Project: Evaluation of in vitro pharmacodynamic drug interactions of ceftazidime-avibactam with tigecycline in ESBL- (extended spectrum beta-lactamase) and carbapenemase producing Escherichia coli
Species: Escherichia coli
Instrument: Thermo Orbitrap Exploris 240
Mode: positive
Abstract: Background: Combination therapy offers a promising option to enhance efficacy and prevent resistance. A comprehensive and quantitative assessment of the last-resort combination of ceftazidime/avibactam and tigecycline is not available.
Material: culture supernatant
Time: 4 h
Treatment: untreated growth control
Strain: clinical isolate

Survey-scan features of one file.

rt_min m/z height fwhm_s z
6.64 557.3280 5.0e5 26 -
6.66 380.1788 1.1e6 5 -
6.66 661.3754 1.1e6 5 1
6.66 354.1420 9.4e5 8 -
6.66 245.1241 9.3e5 12 -
6.66 313.1324 9.2e5 10 -
6.67 338.1682 1.2e6 11 -
6.67 245.1493 1.0e6 11 -
6.67 173.1282 8.6e5 24 -
6.67 344.2539 6.8e5 6 -
6.67 405.2239 6.4e5 6 -
6.67 340.1837 5.9e5 8 -
6.67 643.3642 5.6e5 5 -
6.67 251.1135 5.2e5 20 -
6.67 84.0806 5.2e5 19 -
6.67 523.2752 5.1e5 7 -
6.69 318.2019 4.5e6 12 -
6.69 123.1028 3.8e6 13 -
6.69 76.0940 3.1e6 12 -
6.69 156.0765 1.6e6 7 -
6.69 475.2213 1.0e6 5 1
6.69 365.1791 8.5e5 19 -
6.69 247.1648 5.3e5 7 -
6.70 300.2025 3.9e6 9 1
6.70 429.2702 1.2e6 6 -
6.70 383.2399 9.6e5 7 -
6.70 118.0696 5.6e5 5 -
6.72 553.3334 2.3e6 20 1
6.72 178.0860 1.2e6 6 -
6.72 118.1032 9.9e5 10 -
6.72 600.3337 9.3e5 8 1
6.72 683.3707 8.1e5 11 1
6.73 344.1448 4.7e6 5 1
6.73 118.0893 1.9e6 5 -
6.73 305.1127 1.6e6 5 -
6.73 181.0969 1.5e6 10 -
6.73 366.1266 1.3e6 5 -
6.73 312.1661 9.8e5 9 -
6.73 319.2052 8.7e5 11 -
6.73 382.1006 5.2e5 4 -
6.75 198.1234 4.5e6 9 1
6.75 484.2868 2.9e6 7 1
6.75 459.2078 2.8e6 5 1
6.75 350.1702 1.1e6 8 -
6.75 483.1691 8.6e5 5 -
6.75 361.1536 5.1e5 6 -
6.78 316.1862 6.1e6 27 -
6.78 669.3551 5.7e5 6 -
6.80 116.0671 6.1e6 8 -
6.80 292.1652 5.2e6 7 1
6.80 260.1601 4.0e6 6 -
6.80 519.2530 3.9e6 6 1
6.80 116.0874 3.8e6 6 -
6.80 116.0650 2.8e6 10 -
6.80 116.0524 1.5e6 9 -
6.80 399.1081 1.3e6 6 -
6.80 282.1419 1.2e6 6 -
6.80 514.1710 1.1e6 7 -
6.80 375.2232 8.5e5 6 -
6.80 431.2493 8.2e5 7 -
6.80 228.4189 6.4e5 7 -
6.81 535.2268 1.5e6 6 -
6.81 68.0493 8.0e5 9 -
6.81 483.2416 7.6e5 5 -
6.81 171.1490 5.5e5 4 -
6.83 461.2600 4.7e6 6 1
6.83 228.1452 4.5e6 6 1
6.83 200.1140 2.7e6 6 -
6.83 330.2020 2.6e6 6 1
6.83 171.1126 1.2e6 6 -
6.83 296.1576 1.1e6 6 -
6.83 70.0729 7.5e5 10 -
6.83 131.0812 6.8e5 13 -
6.84 274.1758 4.6e6 6 1
6.84 275.2074 2.4e6 43 1
6.84 376.1897 1.1e6 6 -
6.84 199.1438 1.1e6 4 -
6.84 568.3076 7.9e5 6 -
6.84 339.1658 6.3e5 5 -
6.84 211.1052 6.0e5 9 -
6.84 651.3693 5.4e5 6 -
6.84 249.1264 5.3e5 18 -
6.86 286.2121 4.3e6 9 1
6.86 365.1791 2.8e6 9 1
6.86 381.1529 1.4e6 7 -
6.86 116.0626 1.3e6 6 -
6.86 555.3127 1.2e6 7 -
6.86 570.3238 1.0e6 6 -
6.86 182.0808 9.7e5 4 -
6.86 71.0620 9.0e5 12 -
6.86 412.1896 7.4e5 7 -
6.86 417.2339 6.7e5 8 -
6.87 116.0534 4.6e6 6 -
6.87 228.4163 1.3e6 9 -
6.87 623.3388 6.3e5 5 -
6.87 675.3910 5.5e5 9 -
6.87 303.1311 5.2e5 6 -
6.89 640.3540 5.7e6 5 1
6.89 398.1684 5.6e6 7 1
6.89 741.3990 5.4e6 6 1
6.89 702.4019 4.5e6 6 1
6.89 116.0637 2.0e6 6 -
6.89 148.0602 1.4e6 4 -
6.89 645.4172 1.0e6 5 -
6.89 724.3838 8.9e5 6 -
6.89 685.3868 6.2e5 5 -
6.91 318.1444 5.7e6 9 1
6.91 118.0745 5.3e6 16 -
6.91 213.1595 4.5e6 6 1
6.91 572.3281 3.3e6 7 1
6.91 143.1177 2.4e6 13 -
6.91 475.2757 2.3e6 5 1
6.91 185.1646 2.2e6 5 -
6.91 783.4113 1.4e6 4 -
6.91 74.0784 1.3e6 13 -
6.91 677.3492 1.2e6 5 -
6.91 312.1662 1.1e6 7 -
6.91 361.2094 1.0e6 6 -
6.91 517.2973 1.0e6 5 -
6.91 247.1285 8.8e5 7 -
6.91 746.4281 7.6e5 7 -
6.92 717.4016 5.4e6 5 1
6.92 116.0877 4.0e6 7 -
6.92 458.1916 3.2e6 6 1
6.92 116.1034 1.4e6 6 -
6.92 147.1126 6.6e5 92 -
6.92 400.2548 6.2e5 5 -
6.92 199.1075 5.0e5 9 -
6.94 739.3834 1.4e6 5 1
6.94 700.3861 1.3e6 6 -
6.94 359.1938 5.9e5 5 -
6.95 380.1788 5.5e6 5 1
6.95 715.3858 4.8e6 5 1
6.95 116.0536 3.1e6 4 -
6.95 116.0745 2.4e6 12 -
6.95 396.1527 1.6e6 5 -
6.95 271.1285 1.3e6 5 -
6.97 346.1967 2.7e6 6 1
6.97 570.3121 1.6e6 5 1
6.97 744.4123 1.5e6 6 1
6.97 425.1793 6.1e5 19 -
6.98 366.1767 1.6e6 8 -
6.98 503.2705 8.0e5 7 -
6.98 123.0843 5.0e5 96 -
7.00 240.1340 1.5e6 9 1
7.00 442.1967 1.4e6 5 1
7.01 275.1235 2.3e6 4 -
7.01 451.2183 9.9e5 5 -
7.01 513.2370 8.2e5 7 1
7.01 103.0388 5.4e5 6 -
7.03 400.2186 1.4e6 10 1
7.03 469.2034 6.1e5 8 -
7.03 146.0599 5.8e5 11 -
7.03 333.3341 5.2e5 18 -
7.04 495.2444 2.1e6 6 1
7.04 402.2132 1.7e6 7 1
7.04 431.2496 7.7e5 10 -
7.04 177.1021 7.6e5 5 -
7.04 394.1970 5.1e5 5 -
7.06 187.1075 3.4e6 19 -
7.06 281.1604 2.7e6 7 1
7.06 409.2053 1.8e6 15 -
7.06 167.0894 1.2e6 12 -
7.06 491.2527 8.6e5 6 1
7.06 310.1758 5.7e5 11 -
7.08 599.3388 1.8e6 12 1
7.08 507.2444 1.4e6 22 -
7.08 509.2599 1.1e6 6 1
7.08 374.1917 7.3e5 8 -
7.08 347.1710 5.5e5 7 -
7.09 378.1690 3.0e6 6 1
7.09 267.1336 1.1e6 7 -
7.09 246.1446 1.0e6 6 -
7.09 317.1815 6.1e5 6 -
7.09 229.1426 5.6e5 7 -
7.11 382.1969 2.6e6 8 1
7.11 174.1122 7.8e5 16 -
7.11 429.2338 5.8e5 6 -
7.11 446.1892 5.3e5 6 1
7.12 217.1180 1.5e6 19 -
7.12 477.2370 1.2e6 10 1
7.12 302.1818 9.1e5 6 -
7.12 470.2603 7.7e5 6 -
7.12 459.2555 7.0e5 6 -
7.12 339.1659 6.1e5 6 -
7.12 256.1653 5.8e5 21 -
7.14 417.1797 9.5e5 5 1
7.14 566.2924 9.1e5 8 1
7.14 334.1968 5.9e5 6 -
7.15 272.1966 5.6e6 6 1
7.15 399.2347 4.5e6 10 1
7.15 221.0952 2.4e6 6 1
7.17 496.2871 1.8e6 11 1
7.17 371.2284 1.2e6 5 1
7.17 230.0921 1.1e6 14 1
7.17 489.2548 1.0e6 16 1
7.17 74.0599 5.9e5 20 -
7.18 513.2813 3.8e6 9 1
7.18 358.1604 1.4e6 6 1
7.18 463.2158 1.3e6 11 1
7.18 313.1213 1.2e6 7 1
7.18 321.1683 9.8e5 5 -
7.18 483.2921 5.7e5 7 -
7.20 356.1449 7.9e5 9 -
7.21 523.2391 1.5e6 6 1
7.21 665.3492 7.3e5 6 1
7.23 557.2598 4.9e6 5 1
7.23 70.0638 3.6e6 6 -
7.23 280.1310 2.4e6 4 -
7.23 71.0683 9.2e5 18 -
7.23 69.7839 8.0e5 6 -
7.25 173.1283 5.8e6 18 -
7.25 301.1153 1.2e6 5 -
7.25 220.1308 9.7e5 8 -
7.25 607.3075 7.8e5 6 -
7.25 622.3076 7.7e5 5 -
7.26 279.1256 1.8e6 6 1
7.26 568.2967 8.0e5 8 1
7.26 302.1707 7.2e5 23 -
7.28 329.1816 4.8e6 6 1
7.28 447.2446 3.8e6 6 1
7.28 571.4169 2.6e6 7 1
7.28 692.3604 1.9e6 5 1
7.28 351.1637 5.3e5 7 -
7.29 527.2816 1.3e6 23 1
7.29 260.1603 1.1e6 6 -
7.29 360.1548 6.8e5 6 -
7.31 626.3499 3.9e6 6 1
7.31 404.2265 1.7e6 6 1
7.31 69.0698 1.3e6 7 -
7.31 594.3601 1.3e6 5 1
7.31 90.0548 1.2e6 24 -
7.31 795.4709 1.1e6 5 1
7.31 251.1136 9.3e5 7 -
7.31 383.2409 8.1e5 8 -
7.31 285.1013 7.7e5 8 -
7.31 276.1340 7.3e5 5 -
7.31 763.4814 5.9e5 4 -
7.31 746.4549 5.6e5 8 -
7.31 291.1547 5.3e5 8 -
7.32 272.1967 5.0e6 6 1
7.32 452.1902 3.3e6 6 1
7.32 613.3658 2.2e6 5 1
7.32 304.1687 9.7e5 6 -
7.32 305.1128 7.4e5 6 -
7.32 685.4232 7.4e5 4 -
7.32 420.2003 5.9e5 6 -
7.32 498.1379 5.3e5 6 -
7.32 652.3411 5.2e5 6 -
7.32 827.4608 5.1e5 5 -
7.32 304.1863 5.0e5 9 -
7.34 303.2024 6.5e5 8 -
7.35 468.2813 1.2e6 12 1
7.35 175.0898 1.1e6 5 -
7.35 225.1232 7.6e5 8 -
7.35 274.1761 6.0e5 11 -
7.37 410.2030 1.4e6 5 1
7.37 331.2086 1.2e6 6 -
7.37 173.0919 1.1e6 5 -
7.37 385.2191 9.7e5 6 -
7.37 353.1818 7.5e5 7 -
7.37 292.1289 7.1e5 5 -
7.38 330.0595 2.3e6 5 1
7.38 283.1261 1.7e6 7 1
7.38 357.2129 1.5e6 25 -
7.38 90.0548 1.1e6 26 -
7.38 373.2081 7.0e5 7 -
7.38 347.1710 6.2e5 5 -
7.38 458.1917 5.6e5 6 -
7.38 358.2083 5.4e5 8 -
7.40 471.2555 2.8e6 7 1
7.40 197.1283 2.2e6 7 1
7.40 120.0653 1.3e6 66 -
7.40 242.1498 9.9e5 6 -
7.40 500.3550 8.1e5 7 -
7.40 506.3332 6.9e5 5 1
7.40 404.1789 6.7e5 5 -
7.40 416.1814 5.4e5 5 -
7.41 401.2868 2.6e6 6 1
7.41 526.3230 2.2e6 10 1
7.41 493.2376 9.0e5 6 -
7.41 475.2394 7.4e5 5 -
7.41 74.0599 6.6e5 8 -
7.41 192.0865 6.1e5 9 -
7.41 452.2135 5.5e5 7 -
7.43 460.3126 4.6e6 6 1
7.43 371.2286 2.0e6 5 1
7.43 454.3020 1.1e6 14 1
7.43 502.2866 9.9e5 4 -
7.43 154.0861 7.7e5 17 -
7.45 312.1528 2.9e6 5 1
7.45 338.1707 2.8e6 6 1
7.45 509.2115 2.7e6 5 1
7.45 489.3026 2.2e6 5 -
7.45 299.1001 1.5e6 5 -
7.45 435.2711 1.2e6 6 -
7.45 271.1530 1.0e6 5 -
7.45 570.3240 5.6e5 6 -
7.45 174.1316 5.5e5 18 -
7.46 581.3286 3.9e6 4 1
7.46 376.1267 2.8e6 4 1
7.46 143.0813 1.4e6 7 -
7.46 373.2806 1.0e6 8 1
7.46 565.2373 8.5e5 3 -
7.46 291.0740 6.5e5 4 -
7.46 293.1626 6.0e5 4 -
7.46 425.1794 6.0e5 6 -
7.46 438.1744 5.2e5 5 -
7.46 275.1388 5.1e5 6 -
7.48 201.1232 4.9e6 7 1
7.48 452.1902 4.2e6 6 1
7.48 285.1013 8.8e5 6 -
7.48 137.0788 6.0e5 6 -
7.48 219.1271 5.7e5 7 -
7.48 219.1408 5.5e5 5 -
7.49 551.1276 5.7e6 3 -
7.49 323.0571 3.0e6 6 1
7.49 513.1717 2.8e6 4 -
7.49 346.1970 2.4e6 5 1
7.49 366.0824 2.1e6 4 -
7.49 553.1254 1.4e6 3 -
7.49 585.1122 5.8e5 3 -
7.49 507.2108 5.2e5 4 -
7.51 295.0454 5.0e6 5 1
7.51 490.1458 1.1e6 7 -
7.51 514.0748 7.6e5 4 -
7.51 171.0746 7.2e5 10 -
7.51 714.1903 6.5e5 5 -
7.51 384.1527 5.9e5 4 -
7.52 136.0755 6.4e6 12 -
7.52 147.0439 1.7e6 12 -
7.52 210.0638 1.0e6 5 -
7.52 257.1130 6.5e5 4 -
7.54 420.1528 6.0e6 6 1
7.54 188.1011 2.6e6 12 -
7.54 440.1659 1.8e6 5 1
7.54 333.0843 1.7e6 4 1
7.54 123.0439 1.7e6 12 -
7.54 433.2190 1.2e6 7 1
7.54 119.0490 1.0e6 11 -
7.54 284.1004 9.3e5 5 -
7.54 62.0599 7.1e5 11 -
7.54 371.0402 6.5e5 5 -
7.55 335.0039 4.9e6 5 1
7.55 382.1372 3.9e6 5 1
7.55 259.0922 2.5e6 5 1
7.55 555.1328 1.9e6 4 -
7.55 372.9598 1.5e6 5 1
7.55 458.1085 1.5e6 6 1
7.55 517.1771 1.2e6 4 1
7.55 297.0480 8.2e5 4 -
7.55 593.0885 7.5e5 4 -
7.57 183.0843 5.6e6 6 -
7.58 87.0439 1.5e6 6 -
7.58 86.0599 1.1e6 6 -
7.58 329.0297 5.2e5 6 -
7.60 104.0705 4.4e6 11 -
7.60 570.3237 2.0e6 6 1
7.60 239.1541 1.6e6 5 1
7.60 122.9243 6.7e5 6 -
7.61 407.2650 6.1e6 8 1
7.61 281.1007 5.5e6 4 1
7.61 292.1167 2.9e6 4 -
7.61 400.2010 1.5e6 4 -
7.61 445.2207 1.1e6 7 1
7.61 164.0915 1.1e6 4 -
7.61 473.2268 1.0e6 5 1
7.61 612.3341 7.4e5 23 1
7.61 146.0810 6.4e5 5 -
7.61 329.1816 5.4e5 8 -
7.61 439.2424 5.4e5 5 -
7.63 265.0349 1.6e6 5 -
7.63 254.1610 8.1e5 4 -
7.63 144.1017 5.7e5 13 -
7.66 338.1708 5.9e5 7 1
7.66 323.1112 5.2e5 4 -
7.68 275.2075 4.3e6 23 1
7.68 509.2115 3.2e6 5 1
7.68 404.1693 1.5e6 4 1
7.68 411.2365 1.3e6 4 -
7.68 225.1708 9.5e5 4 -
7.68 650.2902 8.5e5 5 1
7.68 593.3412 6.5e5 3 -
7.68 317.0891 6.4e5 3 -
7.68 376.1267 6.3e5 5 -
7.68 313.1634 5.9e5 5 -
7.68 397.2209 5.8e5 5 -
7.68 257.0897 5.3e5 4 -
7.68 327.0174 5.3e5 4 -
7.69 233.1494 4.1e6 6 1
7.69 289.0616 3.6e6 4 -
7.69 328.1267 1.5e6 7 1
7.69 592.2482 8.8e5 4 1
7.69 371.2287 6.8e5 6 -
7.69 521.2479 6.1e5 5 -
7.69 226.1185 5.4e5 6 -
7.71 420.1529 2.5e6 6 1
7.71 454.3020 2.1e6 10 1
7.71 427.2548 1.5e6 5 1
7.71 500.3549 1.4e6 6 1
